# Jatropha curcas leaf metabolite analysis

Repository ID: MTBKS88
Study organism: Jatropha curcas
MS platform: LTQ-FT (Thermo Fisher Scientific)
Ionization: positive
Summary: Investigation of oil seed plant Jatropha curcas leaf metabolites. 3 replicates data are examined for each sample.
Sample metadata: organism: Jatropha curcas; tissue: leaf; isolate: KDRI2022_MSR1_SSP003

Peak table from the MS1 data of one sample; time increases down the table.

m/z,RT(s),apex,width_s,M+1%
304.634,665,6.2e3,9,-
814.973,665,3.5e3,185,-
208.039,665,3.3e3,40,-
304.635,670,5.4e3,11,-
405.208,670,4.3e3,24,-
470.357,670,4.1e3,27,-
405.459,670,3.7e3,28,-
379.039,677,1.1e4,26,11
818.984,679,9.1e3,119,-
309.004,679,4.6e3,52,-
294.264,679,2.9e3,34,-
271.188,681,1.2e4,7,-
816.970,681,4.2e3,131,-
311.001,681,3.9e3,13,-
541.281,681,2.7e3,29,-
469.354,684,9.6e3,10,-
381.036,690,4.6e3,7,-
405.208,692,3.3e3,10,-
1124.650,694,5.4e3,32,-
818.969,694,3.8e3,27,-
381.036,697,3.2e3,7,-
405.196,701,3.0e3,8,-
541.281,703,2.8e3,9,-
236.184,704,8.5e3,35,-
304.641,704,5.8e3,31,-
570.325,704,3.8e3,24,-
324.207,704,3.0e3,81,-
311.001,708,3.6e3,29,-
553.262,709,1.1e4,76,-
304.634,709,5.1e3,17,-
405.447,709,3.0e3,22,-
470.357,711,4.1e3,31,-
405.208,715,4.0e3,19,-
832.398,716,3.5e3,21,-
208.039,718,2.9e3,35,-
249.207,720,3.4e3,7,-
377.041,725,1.7e4,7,-
304.634,725,5.4e3,26,-
309.004,725,5.2e3,30,-
305.136,725,4.8e3,35,-
381.036,725,4.5e3,7,-
272.191,725,3.0e3,9,-
213.018,725,2.8e3,10,-
271.189,729,9.3e3,14,-
379.039,730,1.3e4,9,-
311.995,730,1.1e4,101,-
470.357,730,4.4e3,12,-
405.208,730,3.9e3,32,-
405.459,730,3.8e3,32,-
405.196,730,3.6e3,35,-
1146.755,732,3.8e3,18,-
266.233,732,3.7e3,9,-
382.029,732,3.4e3,40,-
469.354,736,1.3e4,74,-
379.039,736,1.3e4,12,-
540.947,736,4.6e3,18,-
817.990,736,4.1e3,105,-
570.827,736,3.2e3,86,-
236.184,739,6.2e3,5,-
266.233,743,3.1e3,7,-
608.268,745,4.5e3,58,-
470.357,745,4.3e3,19,-
305.135,745,3.4e3,7,-
405.196,745,2.8e3,7,-
271.188,746,1.3e4,23,-
208.039,746,4.1e3,16,-
304.641,750,7.3e3,35,-
311.001,752,4.2e3,14,-
249.207,753,3.8e3,9,-
470.357,761,4.2e3,19,-
208.040,762,3.4e3,11,-
377.042,769,2.1e4,16,-
213.018,769,3.2e3,12,-
304.641,771,7.9e3,35,-
540.613,771,7.6e3,35,-
304.634,771,5.7e3,39,-
405.208,771,4.6e3,42,-
236.182,771,3.3e3,35,-
311.988,771,3.3e3,106,-
391.284,771,3.2e3,39,-
405.459,771,2.8e3,19,-
553.930,775,5.1e3,58,-
294.264,775,2.7e3,19,-
309.004,776,5.2e3,19,-
359.750,778,3.1e3,22,-
266.233,780,4.2e3,44,-
377.042,781,2.1e4,26,-
469.354,781,1.6e4,28,31
379.039,781,1.5e4,44,-
631.263,781,1.0e4,314,-
553.262,781,9.9e3,17,-
304.634,781,6.4e3,17,-
553.931,781,5.2e3,7,-
540.947,781,4.7e3,27,73
405.196,781,3.9e3,29,-
405.447,781,3.3e3,73,-
820.980,781,2.8e3,14,-
268.104,783,8.1e3,10,-
275.110,783,3.4e3,7,-
405.208,785,3.7e3,21,-
271.188,787,1.3e4,42,-
208.039,787,3.8e3,27,-
305.144,787,2.9e3,8,-
305.136,788,4.3e3,70,-
391.284,788,3.4e3,15,-
379.038,792,1.2e4,7,-
324.207,793,3.2e3,61,-
304.635,797,4.7e3,15,-
249.207,800,5.5e3,12,-
379.039,802,1.4e4,10,-
305.142,802,5.0e3,73,-
821.893,802,2.8e3,26,-
832.899,802,2.7e3,17,-
304.641,804,7.6e3,45,-
382.029,804,3.4e3,16,-
405.458,804,3.0e3,24,-
379.038,811,1.1e4,7,-
266.233,811,3.7e3,24,-
355.064,812,2.1e4,11,16
355.055,812,4.1e3,11,-
811.904,812,3.7e3,14,-
350.100,812,3.2e3,7,-
377.042,814,1.9e4,14,-
608.268,816,3.6e3,16,-
469.354,823,1.7e4,85,31
309.004,823,5.4e3,43,-
266.233,823,4.7e3,21,-
382.029,823,4.2e3,27,-
405.458,823,3.9e3,21,-
311.001,823,3.9e3,40,-
626.279,823,3.3e3,21,-
561.840,823,2.9e3,85,-
304.641,825,7.7e3,16,-
304.634,825,6.3e3,23,-
405.196,825,4.0e3,40,-
632.266,825,3.9e3,31,-
553.596,826,1.0e4,43,-
491.336,826,4.7e3,148,-
383.145,828,8.7e3,10,-
309.004,828,4.3e3,12,-
405.459,828,3.6e3,29,-
271.188,833,1.2e4,26,-
381.036,833,6.9e3,43,-
818.968,833,3.0e3,63,-
236.184,835,8.9e3,8,-
304.641,835,7.9e3,58,-
553.930,835,5.3e3,12,-
311.001,840,4.2e3,31,-
541.282,840,3.9e3,21,-
608.275,840,3.1e3,38,-
236.184,842,9.5e3,33,-
305.136,850,4.1e3,36,-
382.029,854,3.6e3,14,-
311.995,856,1.2e4,48,-
304.635,856,5.6e3,21,-
371.145,856,2.8e3,12,-
379.039,861,1.5e4,21,-
382.029,861,3.7e3,10,-
405.458,864,3.4e3,13,-
324.207,868,2.8e3,22,-
271.189,869,1.0e4,12,-
541.281,869,3.7e3,17,-
415.198,869,3.4e3,46,-
304.634,871,5.2e3,7,-
405.459,871,3.5e3,10,-
538.127,873,5.0e3,7,-
816.970,873,4.3e3,91,-
305.135,873,3.8e3,7,-
818.414,874,3.2e3,29,-
415.449,876,3.0e3,12,-
271.188,878,1.3e4,38,-
431.086,878,9.0e3,5,-
304.634,878,6.1e3,7,-
821.893,878,2.9e3,37,-
379.039,879,1.6e4,22,-
249.206,879,8.8e3,51,-
369.106,879,8.5e3,8,19
437.103,879,7.1e3,7,-
364.151,879,6.4e3,10,-
491.336,879,5.0e3,68,47
608.268,879,4.9e3,49,-
405.208,879,4.3e3,7,-
405.196,879,4.2e3,46,39
305.136,879,4.1e3,15,-
266.233,879,3.8e3,58,-
294.264,879,3.3e3,39,-
812.992,881,5.0e3,87,-
820.980,881,2.8e3,15,-
814.973,881,2.8e3,29,-
405.208,888,5.3e3,14,-
553.930,888,4.6e3,30,-
379.039,890,1.7e4,24,-
469.354,890,1.7e4,17,35
304.635,890,6.6e3,10,-
405.196,890,5.1e3,46,-
812.421,890,4.5e3,24,-
236.184,891,1.1e4,43,-
553.262,891,9.6e3,47,-
309.004,891,4.7e3,9,-
208.039,891,4.6e3,92,-
